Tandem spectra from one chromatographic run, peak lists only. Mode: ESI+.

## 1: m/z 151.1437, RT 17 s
vs, >60%: m/z 76.0768
m, 5-25%: m/z 58.0686,135.0295
w, <5%: m/z 133.0511,135.0549

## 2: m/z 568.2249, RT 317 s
vs, >60%: m/z 527.1986
s, 25-60%: m/z 411.2202,429.2320,447.2436,545.2111
m, 5-25%: m/z 355.2614,393.2101,412.2263,430.2335,448.2446,465.2564,491.1831,509.1877,510.1959,528.1984,529.2023,543.1970,546.2109

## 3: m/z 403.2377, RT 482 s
vs, >60%: m/z 188.1052,228.1368,373.1897,403.2370
s, 25-60%: m/z 174.0899,202.1233,216.1362,374.1930,387.2076,388.2132
m, 5-25%: m/z 173.0808,213.1121,214.1178,333.1603,341.1787,345.1578,347.1753,359.1736

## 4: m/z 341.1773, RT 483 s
vs, >60%: m/z 341.1783
m, 5-25%: m/z 184.0397,223.0610,229.0735

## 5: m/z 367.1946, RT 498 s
vs, >60%: m/z 367.1935
m, 5-25%: m/z 97.9681,123.0118,169.0520,209.0480

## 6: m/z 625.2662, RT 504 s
vs, >60%: m/z 622.0294
m, 5-25%: m/z 477.9860,540.0042,623.0320
w, <5%: m/z 393.9697,475.9919,558.0164

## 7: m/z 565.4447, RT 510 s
vs, >60%: m/z 565.4427
m, 5-25%: m/z 293.2067,295.2235,563.4196
w, <5%: m/z 263.2346,294.2109,296.2319,563.2759

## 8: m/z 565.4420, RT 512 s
vs, >60%: m/z 565.4431
m, 5-25%: m/z 293.2050,295.2239,563.4186
w, <5%: m/z 294.2133,562.4916

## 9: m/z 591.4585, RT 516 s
vs, >60%: m/z 591.4593
m, 5-25%: m/z 293.2083,321.2386
w, <5%: m/z 131.0855,147.1186,294.2015,322.2452,575.5245,589.4120

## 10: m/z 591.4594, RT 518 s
vs, >60%: m/z 591.4589
m, 5-25%: m/z 293.2080,321.2381,533.2548
w, <5%: m/z 294.2104,322.2454,460.2268,505.2299,534.2601,565.2667,575.5284,588.4312,589.4241

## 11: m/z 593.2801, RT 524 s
vs, >60%: m/z 593.2759
s, 25-60%: m/z 591.4610
m, 5-25%: m/z 533.2563
w, <5%: m/z 293.2057,591.2643

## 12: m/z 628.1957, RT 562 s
vs, >60%: m/z 355.0691
s, 25-60%: m/z 223.0627,285.0082,299.0609,356.0696,359.0276
m, 5-25%: m/z 73.0475,224.0627,225.0418,266.9973,281.0518,286.0096,297.0799,300.0609,357.0667,371.1008,372.1011,429.0887

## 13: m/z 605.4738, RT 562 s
vs, >60%: m/z 605.4760
m, 5-25%: m/z 307.2231,321.2373
w, <5%: m/z 308.2259,322.2419,603.4165

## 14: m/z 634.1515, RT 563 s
vs, >60%: m/z 634.1505
s, 25-60%: m/z 225.0601,356.0700,357.0682,358.0690
m, 5-25%: m/z 223.0617,224.0632,226.0535,282.0500,286.0062,299.0621,300.0624,301.0591,302.0546,355.0689,359.0715,363.0187,432.0931

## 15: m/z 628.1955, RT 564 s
vs, >60%: m/z 223.0625,355.0695
s, 25-60%: m/z 285.0078,299.0610,356.0690
m, 5-25%: m/z 73.0483,149.0428,167.0554,224.0639,225.0419,281.0501,300.0600,341.0172,357.0665,359.0260,360.0275,371.1002,372.1033

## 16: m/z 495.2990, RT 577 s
vs, >60%: m/z 495.3006
m, 5-25%: m/z 494.5672
w, <5%: m/z 495.2283

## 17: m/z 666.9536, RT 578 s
vs, >60%: m/z 87.0438
m, 5-25%: m/z 117.0930,203.1259,233.1768,622.0419,646.4327,646.9250

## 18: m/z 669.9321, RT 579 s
vs, >60%: m/z 669.9301
m, 5-25%: m/z 87.0440,646.4232,646.9600

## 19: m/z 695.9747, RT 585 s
vs, >60%: m/z 87.0441
m, 5-25%: m/z 117.0857

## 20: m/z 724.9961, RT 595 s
vs, >60%: m/z 87.0440
s, 25-60%: m/z 203.1263
m, 5-25%: m/z 175.1326,200.1226,704.9666,705.4824,722.4914

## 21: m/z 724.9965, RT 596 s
vs, >60%: m/z 87.0443
m, 5-25%: m/z 145.0846,184.8869,203.1261,233.1749,359.2082,417.2401,704.4791,704.9713,705.4830

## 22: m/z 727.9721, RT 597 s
vs, >60%: m/z 727.9763
s, 25-60%: m/z 87.0443
m, 5-25%: m/z 200.1213,704.4759,704.9664,725.5077
w, <5%: m/z 261.1684

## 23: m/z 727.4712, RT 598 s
vs, >60%: m/z 727.4744
s, 25-60%: m/z 87.0448
m, 5-25%: m/z 200.1146,725.4872
w, <5%: m/z 99.0795,203.1281,226.9536,261.1699,704.9673,725.1522

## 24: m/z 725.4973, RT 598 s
vs, >60%: m/z 87.0447
s, 25-60%: m/z 203.1292
m, 5-25%: m/z 81.0304,117.0903,261.1656,704.9919,725.4992

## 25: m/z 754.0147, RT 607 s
vs, >60%: m/z 87.0450
s, 25-60%: m/z 203.1269
m, 5-25%: m/z 117.0907,145.0884,200.1179,733.4893

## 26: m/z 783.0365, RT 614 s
vs, >60%: m/z 87.0445
s, 25-60%: m/z 203.1278,261.1691
m, 5-25%: m/z 117.0903,145.0843,233.1720,417.2456,533.3392

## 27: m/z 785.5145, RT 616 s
vs, >60%: m/z 785.5173
m, 5-25%: m/z 87.0439,203.1276
w, <5%: m/z 81.0297,99.0805,319.2026,341.1930,359.2024,763.0132

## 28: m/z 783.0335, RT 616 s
vs, >60%: m/z 87.0448
s, 25-60%: m/z 233.1729
m, 5-25%: m/z 117.0902,145.0872,341.1946,783.0383

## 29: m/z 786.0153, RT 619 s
vs, >60%: m/z 786.0189
s, 25-60%: m/z 87.0438
m, 5-25%: m/z 203.1286,782.2000,783.1863,784.1952

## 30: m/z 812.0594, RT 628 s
vs, >60%: m/z 87.0447
s, 25-60%: m/z 175.1314,203.1294
m, 5-25%: m/z 200.1175

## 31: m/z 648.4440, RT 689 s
vs, >60%: m/z 648.4427
m, 5-25%: m/z 87.0437,90.9758,158.9632,226.9522,242.9257,646.4276,646.9346

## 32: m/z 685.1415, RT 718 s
vs, >60%: m/z 158.9646,226.9515,243.9429
s, 25-60%: m/z 87.0433,175.0329,175.9536,186.1232,670.7829,683.4296

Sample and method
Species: Mus musculus
Acquired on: maXis
Study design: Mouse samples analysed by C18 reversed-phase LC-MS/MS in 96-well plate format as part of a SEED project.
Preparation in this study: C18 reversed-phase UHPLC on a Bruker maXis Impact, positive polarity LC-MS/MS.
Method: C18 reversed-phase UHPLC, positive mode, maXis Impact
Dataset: SEED - select analysis files
MassIVE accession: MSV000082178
